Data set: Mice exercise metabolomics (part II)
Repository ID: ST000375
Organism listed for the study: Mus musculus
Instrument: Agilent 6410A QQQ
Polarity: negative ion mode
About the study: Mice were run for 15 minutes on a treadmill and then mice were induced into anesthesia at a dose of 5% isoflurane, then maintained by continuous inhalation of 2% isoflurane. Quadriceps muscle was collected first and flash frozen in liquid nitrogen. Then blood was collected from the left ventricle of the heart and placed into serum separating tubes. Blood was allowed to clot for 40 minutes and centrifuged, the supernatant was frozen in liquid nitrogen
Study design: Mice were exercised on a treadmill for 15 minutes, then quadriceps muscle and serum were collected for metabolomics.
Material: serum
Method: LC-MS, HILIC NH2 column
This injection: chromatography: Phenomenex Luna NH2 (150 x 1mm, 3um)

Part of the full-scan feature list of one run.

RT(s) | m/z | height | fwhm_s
1178 | 329.927 | 9.1e2 | 76
1179 | 160.844 | 1.9e3 | 16
1179 | 461.270 | 1.2e3 | 11
1179 | 285.099 | 1.2e3 | 8
1179 | 444.239 | 1.1e3 | 9
1179 | 442.868 | 8.4e2 | 35
1180 | 311.908 | 1.3e3 | 6
1180 | 177.041 | 7.6e2 | 8
1180 | 513.300 | 7.6e2 | 61
1181 | 197.043 | 1.4e3 | 57
1181 | 313.912 | 1.2e3 | 81
1181 | 209.070 | 9.6e2 | 11
1181 | 335.800 | 9.0e2 | 37
1181 | 259.819 | 8.9e2 | 16
1182 | 314.909 | 1.8e3 | 96
1182 | 134.897 | 1.3e3 | 27
1182 | 365.891 | 9.2e2 | 30
1182 | 505.276 | 8.9e2 | 16
1182 | 193.056 | 8.6e2 | 14
1182 | 463.271 | 7.8e2 | 48
1182 | 327.018 | 7.5e2 | 4
1183 | 283.267 | 1.8e3 | 116
1183 | 299.822 | 1.8e3 | 41
1183 | 289.912 | 1.4e3 | 34
1183 | 477.267 | 1.2e3 | 199
1183 | 440.871 | 9.4e2 | 14
1183 | 270.941 | 7.9e2 | 7
1183 | 333.799 | 7.8e2 | 11
1184 | 396.870 | 2.1e3 | 37
1184 | 212.935 | 1.1e3 | 24
1185 | 157.126 | 1.5e3 | 35
1188 | 155.951 | 1.1e3 | 26
1188 | 256.237 | 1.0e3 | 20
1189 | 196.911 | 1.7e3 | 9
1189 | 331.922 | 1.0e3 | 65
1190 | 115.080 | 1.1e3 | 25
1190 | 370.873 | 9.9e2 | 25
1191 | 311.912 | 1.6e3 | 29
1191 | 171.141 | 8.3e2 | 8
1191 | 260.928 | 7.4e2 | 11
1192 | 211.934 | 1.4e3 | 28
1192 | 198.956 | 8.0e2 | 20
1194 | 285.099 | 1.2e3 | 6
1194 | 259.923 | 1.2e3 | 16
1194 | 199.810 | 1.1e3 | 27
1194 | 501.264 | 1.0e3 | 10
1194 | 209.069 | 8.4e2 | 6
1195 | 259.927 | 1.5e3 | 26
1195 | 195.042 | 7.9e2 | 11
1197 | 214.922 | 1.8e3 | 20
1197 | 299.828 | 1.4e3 | 11
1197 | 338.900 | 1.1e3 | 30
1197 | 198.962 | 8.7e2 | 16
1198 | 160.849 | 1.8e3 | 16
1198 | 505.285 | 8.0e2 | 9
1199 | 474.847 | 8.9e2 | 24
1200 | 248.980 | 1.6e3 | 20
1200 | 155.951 | 1.0e3 | 13
1201 | 366.891 | 2.0e3 | 59
1201 | 195.820 | 1.8e3 | 9
1201 | 174.965 | 1.7e3 | 7
1201 | 283.273 | 1.6e3 | 9
1201 | 285.110 | 1.3e3 | 7
1202 | 162.848 | 1.5e3 | 9
1202 | 332.921 | 1.3e3 | 45
1202 | 211.941 | 1.0e3 | 19
1202 | 293.900 | 1.0e3 | 8
1202 | 270.944 | 7.8e2 | 18
1203 | 196.912 | 1.4e3 | 9
1203 | 370.874 | 8.7e2 | 16
1203 | 156.949 | 8.3e2 | 20
1204 | 221.851 | 1.0e3 | 11
1204 | 209.073 | 9.0e2 | 12
1204 | 365.899 | 8.2e2 | 9
1204 | 256.245 | 7.4e2 | 20
1205 | 335.906 | 1.4e3 | 123
1205 | 134.896 | 1.4e3 | 9
1205 | 488.287 | 9.5e2 | 26
1205 | 365.891 | 9.4e2 | 9
1206 | 314.911 | 1.8e3 | 7
1206 | 442.873 | 1.1e3 | 27
1206 | 259.823 | 9.7e2 | 28
1206 | 274.058 | 9.3e2 | 37
1206 | 186.977 | 8.8e2 | 15
1207 | 285.104 | 1.1e3 | 9
1207 | 272.889 | 7.9e2 | 7
1207 | 504.286 | 7.6e2 | 56
1208 | 248.975 | 1.7e3 | 6
1208 | 294.895 | 7.9e2 | 33
1210 | 261.061 | 1.6e3 | 40
1210 | 333.807 | 8.2e2 | 35
1211 | 313.914 | 1.2e3 | 33
1211 | 260.924 | 9.3e2 | 36
1211 | 345.008 | 9.1e2 | 23
1212 | 196.912 | 1.4e3 | 7
1212 | 209.070 | 8.4e2 | 10
1212 | 365.894 | 8.2e2 | 6
1213 | 115.082 | 1.1e3 | 37
1213 | 449.296 | 7.7e2 | 16
1214 | 325.026 | 1.4e3 | 7
